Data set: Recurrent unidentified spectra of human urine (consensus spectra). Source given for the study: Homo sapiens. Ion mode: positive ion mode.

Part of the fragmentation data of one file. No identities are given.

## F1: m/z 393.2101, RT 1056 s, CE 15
Large, over 20% at m/z 393.2101.
Small, up to 5% at m/z 319.0632.

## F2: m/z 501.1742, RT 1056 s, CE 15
Large, over 20% at m/z 325.1417 501.1742.
Medium, 5 to 20% at m/z 178.2267.
Small, up to 5% at m/z 325.1646.

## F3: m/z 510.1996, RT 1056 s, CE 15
Large, over 20% at m/z 510.1993.
Small, up to 5% at m/z 51.9394 81.9316 121.0499 159.8441 191.9021 200.0849 227.8515 256.2602 270.0650 329.3557 337.3942 338.6919 346.1111 355.6541 382.0288 387.3486 389.1461 389.3787 469.0658 505.7247.

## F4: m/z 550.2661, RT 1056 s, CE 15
Large, over 20% at m/z 550.2654.
Small, up to 5% at m/z 69.9701 77.9100 82.0712 93.0744 101.1014 114.1561 178.2055 185.1617 187.8008 233.0520 262.7690 386.6562 392.9011 438.3726 443.2798 461.5133.

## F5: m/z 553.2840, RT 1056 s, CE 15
Large, over 20% at m/z 553.2831.
Medium, 5 to 20% at m/z 156.0302 232.0932 471.1999 485.2576 545.5870.
Small, up to 5% at m/z 102.0444 128.8612 304.3625 533.9669.

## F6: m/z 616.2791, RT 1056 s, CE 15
Large, over 20% at m/z 204.0871.
Medium, 5 to 20% at m/z 128.9652 186.0766 188.1337 440.0772 449.0523 450.8633 455.1967 512.3170 532.7673 610.0353.
Small, up to 5% at m/z 122.9400 171.9086 222.0965 242.0612 264.1617 365.3994 394.0838 491.9375 502.8128 552.7027.

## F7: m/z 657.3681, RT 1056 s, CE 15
Large, over 20% at m/z 657.3675.
Small, up to 5% at m/z 76.9348 88.9972 153.8920 184.8173 201.1012 207.8738 239.8112 292.3490 326.9477 428.1499 472.3827 493.7410 494.2242 514.6885 533.4670 607.2006.

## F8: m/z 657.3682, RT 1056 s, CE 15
Large, over 20% at m/z 657.3677.
Medium, 5 to 20% at m/z 178.2293.
Small, up to 5% at m/z 50.0183 51.0004 73.0778 204.0872 223.9133 278.1302 353.8370 366.1405 412.0716 426.9558 454.4043 494.2255.

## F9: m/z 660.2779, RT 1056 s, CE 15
Large, over 20% at m/z 176.0710 309.1813 484.2445.
Medium, 5 to 20% at m/z 82.8700 178.2268 298.7052 304.1948 317.7990 352.1031 502.2913.
Small, up to 5% at m/z 118.8363 344.7385 352.1862 440.0219 555.8406 632.7896.

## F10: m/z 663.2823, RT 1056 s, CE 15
Large, over 20% at m/z 663.2820.
Medium, 5 to 20% at m/z 178.2290 198.7994 216.1339 277.7511 283.7354 337.8683 373.6645 379.7459 400.1675 418.9105 464.0733.
Small, up to 5% at m/z 62.9352 79.8930 79.9121 516.3427.

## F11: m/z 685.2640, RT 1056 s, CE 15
Large, over 20% at m/z 685.2643.
Medium, 5 to 20% at m/z 178.2277 199.8903 223.8239 302.1993 337.2026 435.1296 471.5426 498.8975 602.0002.
Small, up to 5% at m/z 51.0610 52.9645 167.1612 312.0433 560.6998.

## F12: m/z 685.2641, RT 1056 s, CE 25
Large, over 20% at m/z 685.2639.
Medium, 5 to 20% at m/z 265.1147.
Small, up to 5% at m/z 70.9402 80.9478 88.0929 108.9103 128.9197 141.0597 220.7965 320.8998 327.3954 420.1542 423.3350 487.0710 496.1374 533.9464 549.2098 665.8220.

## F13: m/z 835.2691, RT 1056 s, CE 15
Large, over 20% at m/z 483.2054.
Medium, 5 to 20% at m/z 245.1147 437.1117.
Small, up to 5% at m/z 98.9645 297.1035 349.0952 386.7146 419.1013 425.0527 483.1652.

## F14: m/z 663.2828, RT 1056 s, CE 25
Large, over 20% at m/z 663.2817.
Medium, 5 to 20% at m/z 178.2284 605.2778.
Small, up to 5% at m/z 69.9598 103.0392 103.9650 110.0926 138.8446 229.0568 285.1729 310.2622 332.7252 423.8863 430.0767 506.5862 587.5408.

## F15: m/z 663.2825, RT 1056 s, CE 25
Large, over 20% at m/z 663.2824.
Small, up to 5% at m/z 51.0612 62.0176 78.9217 103.0390 129.0245 167.1046 186.8879 200.9241 201.0154 389.0403 415.5075 425.9664 467.9967 548.2244 619.4188.

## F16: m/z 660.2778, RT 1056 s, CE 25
Large, over 20% at m/z 176.0710.
Medium, 5 to 20% at m/z 291.1711 309.1819 352.1024.

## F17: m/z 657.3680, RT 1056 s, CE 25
Large, over 20% at m/z 657.3678.
Medium, 5 to 20% at m/z 178.2277.
Small, up to 5% at m/z 79.9765 129.8640 202.1658 204.0869 274.0925 293.6922 318.9254 323.7094 412.3907 491.6658 491.8828 515.5861 605.0895 635.1290 635.8095.

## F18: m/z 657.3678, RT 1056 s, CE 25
Large, over 20% at m/z 657.3674.
Small, up to 5% at m/z 98.0899 159.0030 167.9693 251.1565 274.0931 304.3027 309.6815 377.2138 380.0538 462.1507 570.2676 614.3124.

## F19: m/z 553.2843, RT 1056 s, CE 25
Large, over 20% at m/z 553.2841.
Medium, 5 to 20% at m/z 66.9604 125.0421 214.1660 297.1297 345.7629 354.1555 399.1322 474.1439 508.0695.
Small, up to 5% at m/z 107.0818 208.0878 427.1724.

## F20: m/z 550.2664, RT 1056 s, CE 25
Large, over 20% at m/z 550.2657.
Medium, 5 to 20% at m/z 374.2345.
Small, up to 5% at m/z 89.0882 99.9016 109.9137 123.0297 124.8836 129.1168 170.1927 178.1865 337.0302 382.9554.

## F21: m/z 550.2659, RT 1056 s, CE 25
Large, over 20% at m/z 550.2655.
Medium, 5 to 20% at m/z 374.2325.
Small, up to 5% at m/z 90.0670 90.8611 112.1089 132.8406 154.8297 159.9757 170.7921 183.9384 290.2984 301.3428 331.1761 350.3247 409.7488 423.4846 433.7642 455.1867 523.0763.

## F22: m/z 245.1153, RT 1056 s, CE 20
Large, over 20% at m/z 245.1156.
Medium, 5 to 20% at m/z 178.2277 180.9778.
Small, up to 5% at m/z 82.9485 105.9725 106.1424 110.0126 154.1918 170.0008 185.0960 199.1489.

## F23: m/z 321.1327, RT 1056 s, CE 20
Large, over 20% at m/z 321.1324.
Medium, 5 to 20% at m/z 171.0807 233.0700 257.0701 277.0961 293.0293 295.0453.
Small, up to 5% at m/z 57.0683 95.0855 98.9842 104.8527 161.0100 189.0434 207.0548 251.0809 256.8439 256.9085 274.8560 275.0803 276.1592 277.0514 279.0313 280.0501 280.2408 285.1242 285.1859 293.0107 293.0814 293.1171 298.0186 298.0622 298.0924 303.1418 303.1950 304.1551 316.1030.

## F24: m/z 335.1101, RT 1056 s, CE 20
Large, over 20% at m/z 335.1098.
Small, up to 5% at m/z 77.0049 94.0314 126.0212 135.1159 149.0227 178.2266 195.1374 232.9275 253.0379 288.9878 317.1039.

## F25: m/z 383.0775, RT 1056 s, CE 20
Large, over 20% at m/z 280.0509 296.0457 298.0619 323.0802 341.0913 342.0514 360.0621.
Medium, 5 to 20% at m/z 207.1010 252.0559 293.0810 324.0412 331.8309 340.0374 358.0461 359.9937 378.0041 378.0743.
Small, up to 5% at m/z 55.0397 92.0239 94.9063 100.1125 103.9024 168.0298 183.9920 193.0609 202.0039 319.8555 330.0929 348.7828 355.2419 359.8260 365.3231 383.0757.

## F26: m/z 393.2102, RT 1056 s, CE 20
Large, over 20% at m/z 393.2103.
Small, up to 5% at m/z 61.8955 141.0184 160.1231 175.0626 187.1648 189.0912 217.0854 217.1262 218.0812 239.8831 252.3132 265.8233 385.4430.

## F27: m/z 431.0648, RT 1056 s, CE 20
Large, over 20% at m/z 142.9387 255.1024 333.0647 343.0490 371.0442 403.1272.
Medium, 5 to 20% at m/z 191.1060 192.1103 232.9967 255.0632 255.1570 291.0536 301.0381 309.0641 315.0537 327.0536 329.0330 351.0753 355.0475 361.0590 368.1441 369.0640 389.0555.
Small, up to 5% at m/z 186.9919 209.0115 219.1018 219.1739 249.7857 350.1328 351.0529 364.9741 367.0160 367.1364 386.4734 390.0262 396.1377.

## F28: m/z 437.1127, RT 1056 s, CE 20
Large, over 20% at m/z 303.0908 377.0913.
Medium, 5 to 20% at m/z 275.1474 279.0909 297.1011 321.1015 333.1011 389.0909 437.1099.
Small, up to 5% at m/z 114.0661 261.0809 274.1443 335.0805.

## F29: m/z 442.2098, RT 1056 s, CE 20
Large, over 20% at m/z 267.0974.
Medium, 5 to 20% at m/z 159.1170 231.1023 249.1129 266.1111 369.0813.
Small, up to 5% at m/z 133.1431 140.9207 194.9769 205.1226 221.0038 224.8380 274.9936 285.1002 289.2965 304.1160 309.0596 326.0954 360.6909 378.4680 425.1437 425.2524.

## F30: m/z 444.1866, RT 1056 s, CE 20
Large, over 20% at m/z 233.1174 234.1208 251.1281 252.1313.
Medium, 5 to 20% at m/z 141.0183 365.2328.
Small, up to 5% at m/z 137.0600 138.0634 267.0970 269.1048 403.1278 404.0888.

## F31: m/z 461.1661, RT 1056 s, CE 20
Large, over 20% at m/z 249.1124 267.1231 285.0743.
Medium, 5 to 20% at m/z 77.9592 155.8526 231.1026 249.7977 285.1342 317.9726 456.4025.
Small, up to 5% at m/z 261.8787 271.2472 292.2709 352.2897 401.0892 425.1409.

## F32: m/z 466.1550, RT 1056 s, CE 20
Large, over 20% at m/z 443.1422 461.1526.
Medium, 5 to 20% at m/z 290.1397 425.1308.
Small, up to 5% at m/z 466.1597.

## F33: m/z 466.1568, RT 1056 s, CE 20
Large, over 20% at m/z 443.1412 461.1523.
Medium, 5 to 20% at m/z 290.1396 425.1320.
Small, up to 5% at m/z 98.0601 273.0761.

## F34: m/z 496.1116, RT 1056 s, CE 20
Large, over 20% at m/z 239.0219 253.0740 279.0532 280.0612 455.0853.
Medium, 5 to 20% at m/z 221.0112 235.0628 249.0173 263.0694 351.0747 353.0544 375.0746 419.0637 437.0748.
Small, up to 5% at m/z 320.0929 321.0636 333.0643 335.0432 393.0854.

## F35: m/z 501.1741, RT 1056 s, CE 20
Large, over 20% at m/z 325.1418.
Medium, 5 to 20% at m/z 501.1746.
Small, up to 5% at m/z 178.2293.

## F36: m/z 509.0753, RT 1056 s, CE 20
Large, over 20% at m/z 289.0485 292.9921 449.0387 450.0383.
Medium, 5 to 20% at m/z 109.1273 141.9372 175.2058 176.9820 178.2265 204.9768 222.9871 241.7604 264.9977 293.0335 311.0033 326.0249 333.0271 334.0261 345.0265 405.0486 424.4861 467.0474.
Small, up to 5% at m/z 56.9728 102.1372 262.8848.

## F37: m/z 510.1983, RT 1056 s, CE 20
Large, over 20% at m/z 510.1979.
Medium, 5 to 20% at m/z 389.1449 390.1526 405.1636 469.0813 487.0889.
Small, up to 5% at m/z 245.0675 273.0975 376.1396 406.1671 470.0837 474.0915 486.0850 488.0914 492.1862.

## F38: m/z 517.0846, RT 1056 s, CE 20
Large, over 20% at m/z 339.0373 341.0532.
Medium, 5 to 20% at m/z 229.0005 431.0864 517.0848.
Small, up to 5% at m/z 269.0681 297.0634 359.0657 377.0753 401.0746.

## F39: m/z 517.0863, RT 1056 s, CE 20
Large, over 20% at m/z 339.0380 341.0536.
Medium, 5 to 20% at m/z 229.0005 357.0489 359.0646 431.0854 517.0862.
Small, up to 5% at m/z 269.0685 295.0482 297.0638 323.0427 341.0296 342.0602 383.0633 401.0759.

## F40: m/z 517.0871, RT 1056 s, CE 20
Large, over 20% at m/z 339.0377 341.0537.
Medium, 5 to 20% at m/z 229.0011 359.0663 431.0849 517.0872.
Small, up to 5% at m/z 59.0038 190.2464 239.9240 248.9599 279.7284 297.0634 306.8854 341.0304 341.1045 366.3786 371.8448 383.0648 401.0738 432.0262.
